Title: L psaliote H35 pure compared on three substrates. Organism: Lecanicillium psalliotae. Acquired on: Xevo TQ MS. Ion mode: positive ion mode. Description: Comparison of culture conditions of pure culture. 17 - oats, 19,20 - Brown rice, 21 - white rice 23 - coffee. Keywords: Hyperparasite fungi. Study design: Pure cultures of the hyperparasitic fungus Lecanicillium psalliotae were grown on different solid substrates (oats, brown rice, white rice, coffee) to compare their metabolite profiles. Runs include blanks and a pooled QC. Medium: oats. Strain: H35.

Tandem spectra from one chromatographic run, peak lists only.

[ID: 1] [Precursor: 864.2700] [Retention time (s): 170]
m/z  intensity [%]
201.116  18
210.129  22
358.047  23
409.121  18
422.257  21
434.032  34
509.220  53
510.223  29
523.206  19
538.080  21
539.028  19
556.105  35
595.061  23
605.035  23
605.065  30
606.033  33
623.058  100
641.078  25

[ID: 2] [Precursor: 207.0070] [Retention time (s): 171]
m/z  intensity [%]
105.070  4
133.065  7
151.073  2
161.060  19
162.063  2
178.053  2
178.086  3
179.070  5
189.055  100
190.057  13
193.074  2

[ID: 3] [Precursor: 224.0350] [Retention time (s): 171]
m/z  intensity [%]
105.033  2
133.065  4
161.060  13
163.079  2
177.055  3
179.071  5
189.055  100
190.058  13
206.081  12
207.065  68
208.069  7
208.096  8

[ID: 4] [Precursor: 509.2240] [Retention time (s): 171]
m/z  intensity [%]
321.073  2
375.025  12
375.042  3
376.034  3
379.161  2
379.175  2
397.153  2
397.175  4
416.038  2
417.147  2
419.131  2
463.169  2
471.059  4
478.042  2
479.200  3
491.204  3
492.214  2
509.220  100

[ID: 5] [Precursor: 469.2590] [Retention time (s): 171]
m/z  intensity [%]
70.067  20
147.076  46
244.128  100
312.066  38
316.971  46
320.050  17
325.101  24
325.118  33
328.994  23
344.938  18
344.969  37
345.989  18
351.198  20
358.000  39
385.998  98
386.998  21
429.032  17
453.171  19

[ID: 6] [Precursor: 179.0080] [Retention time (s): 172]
m/z  intensity [%]
96.963  10
97.970  22
98.961  12
123.082  6
133.064  20
135.059  9
136.064  10
137.988  13
139.986  7
140.047  12
141.960  7
151.074  16
152.072  38
153.078  13
161.061  41
162.078  100
163.062  19
163.078  16

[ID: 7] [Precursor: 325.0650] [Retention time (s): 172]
m/z  intensity [%]
116.108  8
168.137  69
169.142  11
191.069  31
207.089  22
209.082  24
229.151  7
244.020  5
254.101  7
282.105  8
283.131  7
288.158  9
297.109  13
306.167  56
307.178  11
308.109  5
309.109  100
310.111  21

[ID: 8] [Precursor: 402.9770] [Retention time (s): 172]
m/z  intensity [%]
203.055  27
242.048  23
263.173  22
272.081  59
276.988  30
277.027  23
305.027  42
318.057  19
328.043  29
333.024  40
344.112  100
359.113  20
361.005  58
361.021  48
363.034  51
364.048  30
384.177  20
388.072  23

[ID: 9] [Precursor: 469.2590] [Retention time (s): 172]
m/z  intensity [%]
147.075  26
153.002  13
244.129  67
245.135  19
316.966  17
316.980  26
338.126  14
339.197  17
344.965  27
385.996  100
386.993  13
387.041  12
411.158  15
412.091  16
426.110  17
427.057  13
451.188  17
452.150  12

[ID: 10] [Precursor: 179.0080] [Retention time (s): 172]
m/z  intensity [%]
85.030  10
96.960  49
97.969  29
98.961  48
105.072  10
110.034  12
133.064  10
134.062  14
139.986  11
140.052  24
151.076  10
152.071  12
161.059  61
162.057  38
162.077  100
163.064  24
163.077  15
164.074  40

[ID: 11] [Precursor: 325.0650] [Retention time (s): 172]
m/z  intensity [%]
120.081  7
131.048  8
136.060  31
145.065  8
168.138  96
169.143  22
191.070  51
192.074  13
207.088  28
209.081  39
228.135  7
282.094  8
288.160  14
289.159  7
306.170  100
307.173  35
309.109  64
310.112  13

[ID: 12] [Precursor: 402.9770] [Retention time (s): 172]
m/z  intensity [%]
259.009  15
261.073  25
272.076  21
305.025  41
305.064  16
317.039  21
318.013  12
328.040  15
333.017  22
344.115  63
345.122  12
346.974  18
360.073  13
361.015  100
366.056  15
378.123  12
385.174  14
387.112  23

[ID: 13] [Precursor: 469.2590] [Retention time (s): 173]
m/z  intensity [%]
72.078  23
115.088  22
128.107  32
166.048  20
225.030  37
244.127  20
245.115  20
305.059  100
316.968  48
338.119  32
344.972  27
385.999  52
386.997  31
391.022  33
399.052  22
399.070  32
427.064  45
455.053  47

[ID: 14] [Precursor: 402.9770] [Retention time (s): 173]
m/z  intensity [%]
202.082  44
205.046  28
240.123  38
263.053  28
272.069  35
274.104  68
276.044  42
305.024  39
305.062  78
306.063  34
315.978  28
317.022  27
340.284  24
344.111  26
346.984  71
361.011  100
362.042  34
385.087  27

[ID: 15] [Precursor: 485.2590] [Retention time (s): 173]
m/z  intensity [%]
113.059  50
203.049  23
208.109  22
210.140  21
225.124  22
227.002  21
243.129  22
243.145  51
312.131  58
344.973  33
352.159  21
355.196  100
360.966  27
385.995  85
387.067  35
467.269  21
471.059  27
485.258  36

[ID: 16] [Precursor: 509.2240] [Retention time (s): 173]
m/z  intensity [%]
184.026  4
263.106  6
274.076  6
307.015  4
337.073  6
341.062  5
349.030  11
361.014  5
379.032  5
379.156  8
397.170  8
404.162  5
407.065  5
471.053  8
479.185  8
479.210  4
495.085  4
509.221  100

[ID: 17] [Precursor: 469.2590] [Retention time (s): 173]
m/z  intensity [%]
140.070  57
147.070  35
225.034  68
241.072  49
241.083  32
245.122  32
305.057  76
310.100  33
316.973  50
338.130  65
365.089  38
385.991  78
389.136  33
399.067  59
427.048  49
427.071  55
452.162  81
455.056  100

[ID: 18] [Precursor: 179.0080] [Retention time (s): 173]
m/z  intensity [%]
96.961  28
97.967  29
98.962  47
99.040  19
132.039  19
135.066  34
140.006  22
140.050  38
141.961  34
149.025  19
151.048  26
161.061  21
162.060  33
162.077  100
163.037  26
163.059  19
163.069  42
164.071  57

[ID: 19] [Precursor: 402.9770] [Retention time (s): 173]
m/z  intensity [%]
145.005  33
159.083  38
269.024  41
272.079  74
305.023  99
305.059  100
317.083  44
318.154  36
319.027  42
328.980  34
333.014  69
347.040  43
361.014  97
361.100  33
362.011  67
362.969  36
363.074  34
364.202  33

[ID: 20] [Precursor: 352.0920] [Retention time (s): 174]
m/z  intensity [%]
97.029  3
136.062  81
137.063  6
162.077  15
180.087  8
204.088  5
222.099  100
223.100  9
288.131  3

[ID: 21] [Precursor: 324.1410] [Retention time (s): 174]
m/z  intensity [%]
136.063  11
145.067  7
164.107  6
168.138  67
169.142  9
191.071  38
192.071  5
207.090  23
209.082  19
210.085  6
215.139  18
228.138  4
246.149  5
278.139  5
288.158  7
306.170  100
307.165  7
307.180  8

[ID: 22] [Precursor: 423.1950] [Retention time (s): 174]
m/z  intensity [%]
137.056  11
180.085  14
264.125  39
277.069  12
292.119  47
293.113  13
296.970  15
305.058  100
306.067  13
316.975  23
320.109  27
333.148  12
344.972  97
381.075  11
385.996  50
391.186  96
392.189  20
405.200  63

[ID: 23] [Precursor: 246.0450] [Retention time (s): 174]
m/z  intensity [%]
131.055  14
144.081  17
166.978  58
173.078  18
184.077  17
188.029  13
200.047  25
201.075  61
206.009  13
207.024  100
208.005  39
217.109  13
219.086  21
227.075  18
229.071  43
230.079  23
230.104  17
232.101  14

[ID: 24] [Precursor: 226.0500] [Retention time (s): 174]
m/z  intensity [%]
148.077  15
154.050  7
156.075  3
170.060  4
179.051  3
183.023  3
183.056  4
184.029  5
190.057  5
193.072  4
207.028  12
207.080  19
208.059  4
208.096  100
209.091  4
209.102  11
210.034  3
210.110  13

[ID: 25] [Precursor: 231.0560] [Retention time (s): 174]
m/z  intensity [%]
91.054  4
121.962  4
130.066  5
149.020  30
150.015  4
160.076  4
169.076  4
170.061  11
181.036  4
191.030  7
193.007  100
194.017  14
203.124  6
213.061  5
215.049  6
216.098  6
217.045  4
217.054  4

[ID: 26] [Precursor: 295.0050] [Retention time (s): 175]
m/z  intensity [%]
119.050  5
136.075  13
193.083  16
196.073  5
210.035  38
235.026  12
237.037  6
248.085  7
250.060  8
251.053  6
253.033  4
254.024  100
255.007  8
255.021  7
264.030  85
265.035  17
266.026  8
276.049  5

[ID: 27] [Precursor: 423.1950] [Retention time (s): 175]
m/z  intensity [%]
120.081  8
136.064  8
162.081  5
166.051  7
192.050  5
249.090  4
252.073  100
253.079  4
264.123  5
292.125  8
316.975  12
333.144  4
342.972  4
344.967  40
385.998  14
391.184  6
392.193  4
405.204  14

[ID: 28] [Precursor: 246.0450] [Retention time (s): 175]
m/z  intensity [%]
136.059  9
144.086  17
163.033  18
201.082  12
202.088  15
204.085  26
205.049  9
206.015  9
206.042  14
207.022  100
208.040  12
217.088  15
217.102  11
218.102  12
230.082  13
231.055  9
231.077  23
232.101  11

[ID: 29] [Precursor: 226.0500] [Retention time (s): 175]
m/z  intensity [%]
73.010  14
134.070  7
139.038  12
140.044  8
141.046  8
142.907  9
170.065  32
183.932  12
189.057  7
190.059  25
193.076  13
198.097  8
207.034  18
207.077  9
208.065  10
208.093  100
209.096  18
212.123  7

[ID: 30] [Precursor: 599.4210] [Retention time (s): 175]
m/z  intensity [%]
102.091  23
159.067  22
166.161  31
184.170  64
216.119  69
216.131  26
217.123  23
298.202  56
302.191  26
385.271  65
402.108  25
453.225  23
468.349  30
470.096  32
499.302  27
516.149  29
534.160  100
535.162  55

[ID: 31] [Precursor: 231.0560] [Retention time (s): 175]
m/z  intensity [%]
107.029  5
144.963  6
149.016  53
165.010  10
170.061  12
185.080  5
191.997  5
193.005  100
193.050  9
193.092  6
193.133  5
195.012  7
202.092  8
203.041  8
204.090  7
212.082  8
214.027  10
216.108  8

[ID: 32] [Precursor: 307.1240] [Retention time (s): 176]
m/z  intensity [%]
102.054  39
154.087  25
158.082  39
184.043  21
194.085  100
205.095  38
206.046  30
207.053  21
210.066  30
210.077  58
228.030  36
234.053  20
243.171  72
275.058  31
280.057  37
290.066  80
291.051  25
291.077  26

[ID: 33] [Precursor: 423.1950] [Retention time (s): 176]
m/z  intensity [%]
120.081  5
188.055  5
206.073  6
234.063  8
252.073  54
253.071  7
264.123  27
280.117  5
292.118  31
294.127  8
307.127  13
342.971  6
344.970  19
347.155  8
386.002  8
391.185  8
405.200  100
406.204  19

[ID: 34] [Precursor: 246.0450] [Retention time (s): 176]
m/z  intensity [%]
86.098  37
136.063  54
174.099  42
176.081  44
201.032  48
202.076  61
203.094  46
204.091  42
207.027  50
207.102  58
228.084  35
229.048  35
229.129  40
230.095  89
231.029  36
231.058  62
231.077  100
246.045  69

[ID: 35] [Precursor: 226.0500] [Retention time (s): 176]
m/z  intensity [%]
121.090  11
128.107  15
142.907  13
148.076  15
170.119  10
177.092  20
182.074  24
183.931  10
188.008  13
190.053  11
207.101  100
208.064  15
208.075  14
208.095  73
208.106  27
209.080  13
209.101  16
212.088  95

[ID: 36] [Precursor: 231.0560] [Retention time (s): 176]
m/z  intensity [%]
149.022  10
163.992  14
169.032  11
170.117  12
175.089  12
179.064  9
182.074  22
187.090  11
189.092  10
192.995  9
193.012  12
193.186  13
212.084  100
213.051  9
213.086  15
214.090  17
215.041  11
215.083  10

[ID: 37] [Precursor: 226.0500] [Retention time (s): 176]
m/z  intensity [%]
128.108  14
142.911  11
162.095  11
168.086  12
179.121  12
182.077  17
183.927  11
183.938  11
184.058  16
185.033  10
190.055  16
190.069  10
193.078  14
197.077  10
207.102  67
208.063  18
208.095  62
212.085  100

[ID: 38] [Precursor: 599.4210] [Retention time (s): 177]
m/z  intensity [%]
102.092  88
159.060  18
216.119  100
222.093  19
298.198  68
385.269  73
386.272  22
416.232  18
470.096  25
516.137  32
534.127  30
534.154  57
535.153  53
552.166  41
554.186  23
556.190  19
557.131  21
569.128  20

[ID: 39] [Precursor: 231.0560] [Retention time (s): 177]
m/z  intensity [%]
135.046  11
136.155  10
174.028  6
182.083  40
185.098  9
186.092  6
188.121  12
188.139  6
189.009  10
189.051  21
190.033  7
193.006  12
197.080  8
204.090  6
211.013  7
212.086  100
214.091  13
216.059  10

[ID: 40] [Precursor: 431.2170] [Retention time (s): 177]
m/z  intensity [%]
100.021  4
135.043  13
146.026  10
172.042  6
238.055  8
254.096  11
272.107  100
273.112  16
292.116  11
329.203  9
377.117  4
395.127  17
395.215  4
396.135  6
413.138  16
413.223  12
414.143  6
414.225  3

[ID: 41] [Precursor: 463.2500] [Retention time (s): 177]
m/z  intensity [%]
141.103  5
166.052  4
170.060  3
202.102  6
202.146  5
244.112  18
272.176  4
286.123  13
304.134  100
305.138  12
335.107  7
343.218  6
352.134  5
361.227  18
362.229  4
427.238  3
445.249  15
446.253  3

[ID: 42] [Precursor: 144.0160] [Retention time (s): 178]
m/z  intensity [%]
102.013  37
117.070  69
127.053  58
128.051  100

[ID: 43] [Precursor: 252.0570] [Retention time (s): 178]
m/z  intensity [%]
162.052  32
162.085  32
176.074  31
195.981  24
196.020  26
206.082  51
206.116  80
210.028  25
212.054  28
212.085  100
213.037  30
213.073  30
221.003  45
226.107  51
234.074  55
236.055  36
237.128  25
238.018  94

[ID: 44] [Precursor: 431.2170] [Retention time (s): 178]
m/z  intensity [%]
86.097  17
135.043  50
140.072  14
146.029  19
170.060  21
246.117  17
253.071  20
272.107  100
292.114  18
377.118  18
395.121  31
395.137  21
395.218  11
396.126  11
413.128  13
413.152  12
414.142  15
415.152  11

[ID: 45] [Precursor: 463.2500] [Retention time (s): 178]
m/z  intensity [%]
136.065  10
166.055  12
170.058  9
177.039  19
243.064  29
244.111  23
286.140  12
304.135  100
305.127  8
335.106  15
352.126  9
361.228  29
392.125  12
401.083  11
420.112  10
445.250  14
447.094  67
448.097  17

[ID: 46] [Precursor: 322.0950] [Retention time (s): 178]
m/z  intensity [%]
122.066  15
122.076  18
123.080  51
136.064  22
164.106  100
210.109  23
248.021  22
254.101  14
258.103  16
263.007  14
263.025  18
276.122  79
277.196  32
281.058  17
296.124  21
304.109  14
305.157  19
306.093  28

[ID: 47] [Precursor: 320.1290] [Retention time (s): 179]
m/z  intensity [%]
122.072  76
123.079  63
136.076  24
164.102  54
164.114  19
210.117  22
235.059  16
238.050  20
240.024  21
247.051  18
261.077  17
274.074  22
276.122  33
277.193  29
302.101  58
303.093  100
304.083  17
305.073  19

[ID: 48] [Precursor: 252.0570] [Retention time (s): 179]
m/z  intensity [%]
125.020  11
136.064  16
192.084  13
193.050  16
197.013  14
204.115  14
206.082  18
207.088  13
208.103  11
211.021  11
212.085  100
221.065  10
222.081  17
234.068  26
234.089  36
236.090  21
237.044  30
237.119  11

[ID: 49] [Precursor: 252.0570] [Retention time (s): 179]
m/z  intensity [%]
96.040  17
136.073  32
179.032  18
194.082  18
206.082  39
206.100  18
211.021  29
211.061  20
212.087  100
213.091  18
220.087  18
227.112  23
233.068  27
234.000  25
234.079  18
235.083  23
236.090  30
237.042  45

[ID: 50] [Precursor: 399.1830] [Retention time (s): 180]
m/z  intensity [%]
70.066  51
141.099  67
165.119  62
169.102  60
183.019  46
183.148  63
211.142  43
221.000  52
221.056  43
266.127  45
328.215  57
339.108  44
358.031  61
359.029  44
360.042  50
361.018  100
384.194  61
385.100  42

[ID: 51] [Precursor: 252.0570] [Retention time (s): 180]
m/z  intensity [%]
127.038  32
138.064  44
167.029  43
179.083  31
184.024  43
191.029  30
192.977  45
194.080  65
202.137  34
209.090  32
211.016  50
212.086  100
217.016  38
220.090  28
228.075  30
231.025  29
234.083  64
237.069  34

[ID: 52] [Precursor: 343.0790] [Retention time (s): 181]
m/z  intensity [%]
152.045  7
164.070  12
176.072  7
194.068  8
203.081  51
204.082  7
258.087  5
274.093  7
275.113  33
276.114  5
282.099  28
283.101  7
297.108  13
300.110  8
301.094  13
315.118  17
325.104  100
326.107  17

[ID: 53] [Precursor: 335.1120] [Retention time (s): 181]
m/z  intensity [%]
122.072  43
151.077  100
190.087  44
193.084  48
205.085  52
219.103  45
247.103  34
253.970  32
291.174  37
293.030  67
294.025  33
295.036  30
311.151  76
317.140  68
319.164  93
320.160  29
321.027  30
335.117  59

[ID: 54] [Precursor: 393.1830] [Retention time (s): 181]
m/z  intensity [%]
162.077  16
180.088  100
181.090  5

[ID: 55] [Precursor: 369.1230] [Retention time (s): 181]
m/z  intensity [%]
124.039  8
136.060  8
162.078  42
163.079  8
180.091  13
196.136  9
204.087  18
210.115  9
222.098  100
223.103  17
235.088  8
249.039  24
323.195  22
328.044  7
351.148  7
352.079  8
353.204  19
354.148  7

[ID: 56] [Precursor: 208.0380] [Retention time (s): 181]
m/z  intensity [%]
93.032  25
135.044  15
136.077  9
137.018  9
161.063  13
162.089  18
164.109  45
166.022  20
167.034  100
168.040  12
178.047  11
180.101  12
189.055  24
190.054  13
191.035  11
192.066  21
193.071  42
194.020  15

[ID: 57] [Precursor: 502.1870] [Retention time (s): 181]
m/z  intensity [%]
86.099  83
166.053  42
173.094  65
199.187  50
205.059  44
229.063  66
272.111  42
279.133  58
338.050  76
370.079  100
370.145  68
370.162  83
399.165  54
457.057  58
469.190  55
484.145  47
484.183  53
502.194  61

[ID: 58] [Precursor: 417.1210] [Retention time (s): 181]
m/z  intensity [%]
120.081  21
182.081  20
207.115  24
241.087  41
242.099  27
277.024  25
293.025  21
321.019  21
358.094  47
358.127  30
372.138  49
372.156  21
399.106  20
399.205  36
400.119  100
401.118  24
402.131  26
403.134  48

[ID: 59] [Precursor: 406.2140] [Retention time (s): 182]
m/z  intensity [%]
150.093  22
164.105  27
177.059  31
194.083  83
202.086  37
210.115  24
229.156  20
249.151  31
249.162  40
260.098  26
263.174  24
278.163  31
298.082  23
323.199  100
352.134  49
357.161  19
373.159  20
392.130  22

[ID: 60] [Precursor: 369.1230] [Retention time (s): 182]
m/z  intensity [%]
162.077  33
164.111  33
166.049  25
218.066  24
222.090  26
222.100  40
223.098  40
249.038  36
259.120  32
259.135  36
308.103  36
323.200  100
326.134  34
328.043  25
330.065  26
350.106  31
351.130  25
353.211  38
